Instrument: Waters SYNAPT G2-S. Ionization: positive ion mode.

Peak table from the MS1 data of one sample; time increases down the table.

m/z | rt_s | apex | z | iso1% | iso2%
211.9428 | 99 | 2.0e2 | - | - | -
331.8844 | 99 | 2.0e2 | - | - | -
116.9516 | 99 | 1.9e2 | - | - | -
268.1037 | 102 | 3.7e3 | - | - | -
192.9483 | 102 | 1.7e3 | - | - | -
209.9277 | 102 | 1.3e3 | - | - | -
269.9111 | 102 | 9.3e2 | - | - | -
307.8606 | 102 | 3.3e2 | - | - | -
156.9619 | 102 | 3.1e2 | - | - | -
169.9322 | 102 | 2.9e2 | - | - | -
113.0790 | 107 | 2.6e3 | - | - | -
194.1172 | 107 | 1.3e3 | - | - | -
213.9221 | 107 | 5.5e2 | - | - | -
365.1088 | 107 | 4.0e2 | - | - | -
193.1302 | 107 | 3.1e2 | - | - | -
185.9266 | 107 | 2.7e2 | - | - | -
243.0433 | 111 | 1.8e3 | - | - | -
245.0574 | 111 | 1.2e3 | - | - | -
231.0427 | 111 | 1.1e3 | - | - | -
150.9144 | 111 | 5.5e2 | - | - | -
188.9378 | 111 | 4.2e2 | - | - | -
114.9649 | 111 | 3.1e2 | - | - | -
117.0577 | 115 | 2.6e3 | - | - | -
227.0789 | 115 | 2.5e3 | - | - | -
115.0542 | 115 | 2.2e3 | - | - | -
130.0654 | 115 | 2.0e3 | - | - | -
214.0178 | 115 | 4.2e2 | - | - | -
275.1097 | 119 | 3.1e3 | - | - | -
189.0436 | 119 | 2.4e3 | - | - | -
143.0375 | 119 | 1.2e3 | - | - | -
187.0944 | 122 | 3.2e3 | - | - | -
159.9583 | 122 | 3.5e2 | - | - | -
157.0836 | 127 | 2.8e3 | - | - | -
213.1096 | 127 | 2.0e3 | - | - | -
144.0444 | 127 | 1.1e3 | - | - | -
136.0758 | 127 | 9.9e2 | - | - | -
414.2670 | 127 | 4.2e2 | - | - | -
156.0424 | 127 | 3.6e2 | - | - | -
245.0987 | 131 | 1.6e3 | - | - | -
359.1297 | 131 | 1.3e3 | - | - | -
215.0890 | 131 | 5.7e2 | - | - | -
177.1120 | 136 | 3.7e3 | - | - | -
114.0916 | 136 | 9.0e2 | - | - | -
211.0940 | 136 | 6.4e2 | - | - | -
797.7288 | 139 | 4.6e2 | - | - | -
259.1147 | 144 | 1.8e3 | - | - | -
333.1505 | 144 | 1.3e3 | - | - | -
171.0992 | 148 | 1.7e3 | - | - | -
766.3758 | 148 | 5.6e2 | - | - | -
187.0964 | 151 | 3.4e3 | - | - | -
241.1045 | 151 | 2.5e3 | - | - | -
283.1151 | 151 | 9.8e2 | - | - | -
103.9561 | 151 | 4.6e2 | - | - | -
414.2674 | 151 | 4.6e2 | - | - | -
267.1209 | 156 | 5.9e2 | - | - | -
574.2201 | 159 | 5.0e2 | 2 | 54 | -
101.9649 | 159 | 3.7e2 | - | - | -
291.8643 | 159 | 2.7e2 | - | - | -
784.3900 | 164 | 3.7e3 | - | - | -
347.1655 | 164 | 1.8e3 | - | - | -
259.1502 | 164 | 1.7e3 | - | - | -
220.1116 | 164 | 5.6e2 | - | - | -
193.9309 | 164 | 3.9e2 | - | - | -
560.5672 | 164 | 3.5e2 | - | - | -
179.9904 | 164 | 3.2e2 | - | - | -
239.0916 | 164 | 3.2e2 | - | - | -
121.9576 | 164 | 2.5e2 | - | - | -
451.2488 | 168 | 2.9e3 | - | - | -
271.1152 | 168 | 2.0e3 | - | - | -
201.8866 | 168 | 3.7e2 | - | - | -
133.0646 | 168 | 3.1e2 | - | - | -
216.9322 | 168 | 2.6e2 | - | - | -
191.9329 | 172 | 8.0e2 | - | - | -
263.9019 | 172 | 3.3e2 | - | - | -
667.0467 | 172 | 3.1e2 | - | - | -
830.2279 | 172 | 2.2e2 | - | - | -
667.1887 | 176 | 7.2e2 | - | - | -
667.4762 | 176 | 7.0e2 | - | - | -
584.5293 | 176 | 3.2e2 | - | - | -
303.1768 | 179 | 3.5e3 | - | - | -
391.1923 | 179 | 1.3e3 | - | - | -
317.1194 | 179 | 1.3e3 | - | - | -
308.0923 | 179 | 3.9e2 | - | - | -
158.1173 | 179 | 3.7e2 | - | - | -
138.9646 | 179 | 3.4e2 | - | - | -
145.9309 | 179 | 1.8e2 | - | - | -
317.1559 | 184 | 9.8e2 | - | - | -
116.9739 | 184 | 6.1e2 | - | - | -
849.3368 | 188 | 2.8e3 | - | - | -
141.9835 | 188 | 1.6e3 | - | - | -
606.1935 | 188 | 5.8e2 | - | - | -
261.1294 | 188 | 3.6e2 | - | - | -
127.9782 | 192 | 4.0e2 | - | - | -
124.0870 | 192 | 3.8e2 | - | - | -
219.9303 | 192 | 3.3e2 | - | - | -
585.5379 | 192 | 2.9e2 | - | - | -
161.0969 | 192 | 2.5e2 | - | - | -
837.7143 | 192 | 2.4e2 | - | - | -
126.9597 | 192 | 2.4e2 | - | - | -
120.0814 | 196 | 2.7e3 | - | - | -
584.1972 | 196 | 6.9e2 | - | - | -
355.0730 | 196 | 2.8e2 | - | - | -
822.2538 | 196 | 2.7e2 | - | - | -
849.8380 | 201 | 2.3e3 | - | - | -
270.9098 | 201 | 5.9e2 | - | - | -
291.8600 | 201 | 5.4e2 | - | - | -
247.8909 | 201 | 5.1e2 | - | - | -
134.9425 | 201 | 3.4e2 | - | - | -
201.0726 | 201 | 2.1e2 | - | - | -
499.1889 | 204 | 2.8e3 | - | - | -
170.0963 | 204 | 1.0e3 | - | - | -
361.1806 | 204 | 9.6e2 | - | - | -
288.9201 | 204 | 4.1e2 | - | - | -
310.9355 | 204 | 2.2e2 | - | - | -
465.2653 | 208 | 2.8e3 | - | - | -
271.1503 | 208 | 1.0e3 | - | - | -
138.9905 | 208 | 6.9e2 | - | - | -
361.1839 | 208 | 5.7e2 | - | - | -
772.2901 | 208 | 4.9e2 | - | - | -
156.0422 | 208 | 4.3e2 | - | - | -
193.1305 | 208 | 4.0e2 | - | - | -
108.9617 | 208 | 3.2e2 | - | - | -
182.0581 | 208 | 2.7e2 | - | - | -
193.9480 | 208 | 2.1e2 | - | - | -
139.9628 | 208 | 2.0e2 | - | - | -
146.0606 | 212 | 1.4e3 | - | - | -
118.0655 | 212 | 1.2e3 | - | - | -
207.0984 | 212 | 3.6e2 | - | - | -
141.0719 | 212 | 1.9e2 | - | - | -
391.2289 | 216 | 3.3e3 | - | - | -
229.1408 | 216 | 2.3e3 | - | - | -
479.2440 | 216 | 4.8e2 | - | - | -
179.9915 | 216 | 3.8e2 | - | - | -
797.7383 | 216 | 3.7e2 | - | - | -
484.1170 | 216 | 2.5e2 | - | - | -
199.9420 | 216 | 1.7e2 | - | - | -
243.1196 | 220 | 1.0e3 | - | - | -
187.1260 | 220 | 4.8e2 | - | - | -
287.1441 | 220 | 2.9e2 | - | - | -
218.8679 | 220 | 2.2e2 | - | - | -
141.9589 | 224 | 1.4e3 | - | - | -
125.9866 | 224 | 8.3e2 | - | - | -
177.9015 | 224 | 4.6e2 | - | - | -
138.9867 | 224 | 4.5e2 | - | - | -
152.9219 | 224 | 3.3e2 | - | - | -
165.9224 | 224 | 2.7e2 | - | - | -
192.9211 | 224 | 2.6e2 | - | - | -
223.0934 | 229 | 2.5e3 | - | - | -
509.2913 | 229 | 1.7e3 | 1 | 22 | -
181.9325 | 229 | 1.2e3 | - | - | -
196.9123 | 229 | 7.6e2 | - | - | -
247.8873 | 229 | 5.0e2 | - | - | -
287.9192 | 229 | 4.7e2 | - | - | -
119.0883 | 229 | 3.6e2 | - | - | -
100.5105 | 229 | 2.7e2 | - | - | -
239.9559 | 229 | 2.5e2 | - | - | -
234.8626 | 229 | 2.3e2 | - | - | -
119.9567 | 229 | 2.3e2 | - | - | -
831.2430 | 229 | 1.8e2 | - | - | -
512.5729 | 232 | 7.6e2 | 3 | 139 | -
405.2068 | 232 | 7.1e2 | - | - | -
197.9154 | 232 | 6.8e2 | - | - | -
191.9339 | 232 | 5.8e2 | - | - | -
192.9300 | 232 | 4.7e2 | - | - | -
144.9921 | 232 | 3.2e2 | - | - | -
263.8995 | 232 | 2.8e2 | - | - | -
207.9848 | 232 | 2.6e2 | - | - | -
168.9165 | 232 | 2.5e2 | - | - | -
182.9637 | 232 | 2.1e2 | - | - | -
227.9380 | 232 | 1.7e2 | - | - | -
317.1909 | 236 | 9.3e2 | - | - | -
199.1794 | 236 | 4.6e2 | - | - | -
307.8629 | 236 | 3.6e2 | - | - | -
210.9388 | 236 | 1.7e2 | - | - | -
236.1659 | 236 | 1.6e2 | - | - | -
172.9770 | 240 | 7.5e2 | - | - | -
179.9168 | 240 | 7.5e2 | - | - | -
242.8902 | 240 | 4.9e2 | - | - | -
112.9674 | 240 | 4.0e2 | - | - | -
288.9226 | 240 | 2.7e2 | - | - | -
178.1215 | 240 | 2.3e2 | - | - | -
172.8621 | 240 | 2.1e2 | - | - | -
275.8839 | 240 | 2.1e2 | - | - | -
197.9019 | 240 | 2.1e2 | - | - | -
435.2553 | 244 | 2.7e3 | 1 | 17 | -
245.8939 | 244 | 2.6e3 | - | - | -
270.9069 | 244 | 6.2e2 | - | - | -
771.2946 | 244 | 6.1e2 | - | - | -
159.9568 | 244 | 3.7e2 | - | - | -
523.2706 | 244 | 2.9e2 | - | - | -
270.8911 | 244 | 2.7e2 | - | - | -
126.9598 | 244 | 2.6e2 | - | - | -
210.1125 | 244 | 1.9e2 | - | - | -
273.8550 | 244 | 1.8e2 | - | - | -
218.9278 | 248 | 2.4e3 | - | - | -
116.9746 | 248 | 4.3e2 | - | - | -
331.1728 | 248 | 4.1e2 | - | - | -
317.8529 | 248 | 2.1e2 | - | - | -
331.8809 | 248 | 2.0e2 | - | - | -
250.8993 | 252 | 1.7e3 | - | - | -
